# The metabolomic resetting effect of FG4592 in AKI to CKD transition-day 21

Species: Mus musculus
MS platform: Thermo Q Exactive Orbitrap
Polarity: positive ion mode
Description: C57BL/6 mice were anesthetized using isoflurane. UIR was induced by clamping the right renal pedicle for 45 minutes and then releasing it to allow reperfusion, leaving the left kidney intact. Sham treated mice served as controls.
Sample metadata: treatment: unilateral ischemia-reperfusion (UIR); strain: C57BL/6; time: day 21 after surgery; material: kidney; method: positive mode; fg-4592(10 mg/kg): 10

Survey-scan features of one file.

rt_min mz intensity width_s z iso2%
10.86 146.1 3.4e5 8 - -
10.86 138.1 3.4e5 6 - -
10.86 172.1 2.3e5 29 - -
10.86 99.5 2.2e5 79 - -
10.89 118.1 3.8e6 15 - -
10.89 123.1 1.3e6 24 - -
10.89 88.1 5.1e5 121 - -
10.89 156.1 2.6e5 23 - -
10.91 199.2 7.8e5 42 - -
10.91 150.1 6.1e5 103 - -
10.91 181.0 2.9e5 12 - -
10.93 132.1 3.3e6 20 - -
10.93 171.1 2.4e6 14 - -
10.93 357.3 1.6e6 6 1 -
10.93 219.2 1.4e6 6 - -
10.93 256.3 9.6e5 8 - -
10.93 112.0 8.9e5 15 1 -
10.93 187.1 3.6e5 33 - -
10.93 185.1 2.3e5 16 - -
10.93 356.2 2.2e5 6 - -
10.96 116.1 2.9e6 30 - -
10.96 104.1 1.2e6 37 - -
10.96 391.3 1.0e6 121 1 -
10.96 315.1 7.8e5 6 1 -
10.96 151.1 5.0e5 15 - -
10.96 146.1 4.8e5 32 - -
10.96 230.2 3.4e5 5 - -
10.96 191.1 3.2e5 9 - -
10.99 373.3 1.8e6 5 - -
10.99 200.0 9.3e5 13 - -
10.99 136.1 8.9e5 17 - -
10.99 393.2 8.8e5 6 1 -
10.99 101.1 8.4e5 20 - -
10.99 114.1 5.8e5 49 - -
10.99 141.1 4.2e5 9 - -
10.99 200.1 3.0e5 27 - -
10.99 153.1 2.1e5 35 - -
11.01 205.1 2.3e6 80 - -
11.01 114.1 1.6e6 23 - -
11.01 129.1 5.0e5 6 - -
